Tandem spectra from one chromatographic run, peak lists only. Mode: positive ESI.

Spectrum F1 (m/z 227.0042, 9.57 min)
(85.0802, 0.444)
(126.9704, 0.354)
(133.9214, 0.374)
(145.9508, 0.444)
(158.9623, 1.000)
(159.9663, 0.475)
(170.0792, 0.344)
(181.0773, 0.444)
(183.0897, 0.404)
(183.9697, 0.111)
(185.1049, 0.151)
(196.0999, 0.596)
(197.1014, 0.535)
(198.1140, 0.505)
(202.0315, 0.242)
(211.1309, 0.475)

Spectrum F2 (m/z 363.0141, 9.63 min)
(97.9290, 0.178)
(156.9879, 0.186)
(158.9634, 0.549)
(159.9661, 0.136)
(160.9667, 0.178)
(226.9502, 1.000)
(227.1902, 0.155)
(248.0853, 0.053)
(294.0028, 0.049)
(294.9486, 0.178)
(361.1451, 0.280)
(361.1847, 0.140)
(361.2110, 0.201)
(361.2256, 0.129)
(361.2697, 0.121)

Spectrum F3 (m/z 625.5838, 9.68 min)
(133.0227, 0.583)
(158.9639, 0.611)
(198.2289, 0.583)
(200.9584, 0.611)
(202.9887, 0.666)
(216.9792, 0.806)
(226.9530, 1.000)
(270.9706, 0.750)
(287.1353, 0.542)
(320.8637, 0.764)
(335.7888, 0.542)
(412.3621, 0.556)
(413.3809, 0.569)
(430.9222, 0.736)
(473.2029, 0.806)
(491.1373, 0.681)
(561.3728, 0.569)
(566.8879, 0.542)
(609.4025, 0.625)
(615.9182, 0.528)
(623.0594, 0.542)
(623.3653, 0.625)

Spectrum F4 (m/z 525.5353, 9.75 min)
(107.9635, 0.733)
(148.9343, 0.804)
(185.8933, 0.500)
(187.1868, 0.304)
(334.8700, 1.000)
(369.2018, 0.411)
(388.8563, 0.750)
(391.9533, 0.411)
(392.9505, 0.572)
(399.2071, 0.357)
(411.1904, 0.429)
(430.9048, 0.607)
(452.3580, 0.572)
(456.2810, 0.447)
(459.9477, 0.768)
(481.3480, 0.589)
(489.3389, 0.750)
(522.0562, 0.464)
(522.4290, 0.661)
(522.5927, 0.500)
(523.6121, 0.714)
(523.9901, 0.214)

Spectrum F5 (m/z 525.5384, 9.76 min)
(185.8882, 0.740)
(269.2141, 0.556)
(273.1789, 0.537)
(282.9497, 0.685)
(301.2116, 0.463)
(320.8709, 0.703)
(322.8526, 0.667)
(378.7642, 0.352)
(388.6561, 0.667)
(388.8594, 0.648)
(391.9935, 0.796)
(409.3373, 1.000)
(411.8694, 0.685)
(416.5059, 0.648)
(439.3144, 0.481)
(459.1169, 0.518)
(476.6676, 0.537)
(481.2093, 0.481)
(522.6075, 0.574)
(523.2918, 0.796)
(523.3583, 0.593)
(523.6117, 0.556)

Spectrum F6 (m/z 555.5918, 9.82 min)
(129.9855, 0.450)
(135.0033, 0.418)
(200.9524, 0.450)
(209.0311, 0.297)
(216.9348, 0.561)
(218.9175, 0.462)
(226.9486, 0.473)
(244.1149, 0.352)
(282.9391, 0.396)
(287.1617, 0.527)
(339.1179, 0.418)
(339.1765, 0.527)
(439.9058, 0.286)
(451.2625, 0.429)
(485.3417, 0.363)
(524.8967, 0.385)
(552.2819, 0.648)
(552.3548, 0.550)
(552.8852, 0.473)
(553.4054, 0.396)
(553.4344, 0.396)
(553.9337, 1.000)

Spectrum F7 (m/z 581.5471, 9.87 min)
(158.9563, 0.394)
(226.9514, 1.000)
(270.9798, 0.376)
(311.2248, 0.431)
(361.1114, 0.532)
(362.9286, 0.330)
(378.6904, 0.514)
(430.9133, 0.422)
(442.8033, 0.394)
(442.8577, 0.385)
(446.8938, 0.532)
(447.9050, 0.403)
(477.9366, 0.340)
(517.9506, 0.376)
(533.9899, 0.431)
(567.4361, 0.376)
(572.3630, 0.340)
(578.9844, 0.367)
(579.1904, 0.606)
(579.3454, 0.541)
(579.4040, 0.468)
(579.9568, 0.422)

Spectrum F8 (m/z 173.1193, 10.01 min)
(78.4552, 0.927)
(107.9699, 1.000)

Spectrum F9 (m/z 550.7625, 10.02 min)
(107.9741, 0.977)
(132.8483, 0.768)
(158.9589, 0.884)
(191.9649, 0.791)
(267.9815, 1.000)
(298.3419, 0.744)
(299.3429, 0.977)
(301.2185, 0.977)
(371.1818, 0.744)
(386.2396, 0.814)
(412.8674, 0.744)
(441.3436, 0.884)
(442.9208, 0.698)
(470.9075, 0.558)
(481.2930, 0.837)
(484.2914, 0.651)
(487.1593, 0.907)
(512.0449, 0.721)
(520.6989, 0.768)
(547.3423, 0.698)
(547.8545, 0.581)
(548.6139, 0.675)

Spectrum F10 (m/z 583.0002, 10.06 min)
(119.0993, 0.300)
(214.1197, 0.300)
(226.9520, 0.838)
(242.9305, 1.000)
(243.9604, 0.354)
(244.9185, 0.377)
(336.2744, 0.354)
(337.9220, 0.308)
(339.1301, 0.292)
(371.1707, 0.323)
(378.8947, 0.408)
(385.9625, 0.331)
(397.2311, 0.316)
(446.8827, 0.577)
(446.9632, 0.338)
(451.3741, 0.316)
(455.2248, 0.331)
(509.3971, 0.400)
(548.2791, 0.500)
(580.5007, 0.392)
(581.4107, 0.316)
(581.4870, 0.369)

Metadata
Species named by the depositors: Homo sapiens
Instrument: maXis
Project: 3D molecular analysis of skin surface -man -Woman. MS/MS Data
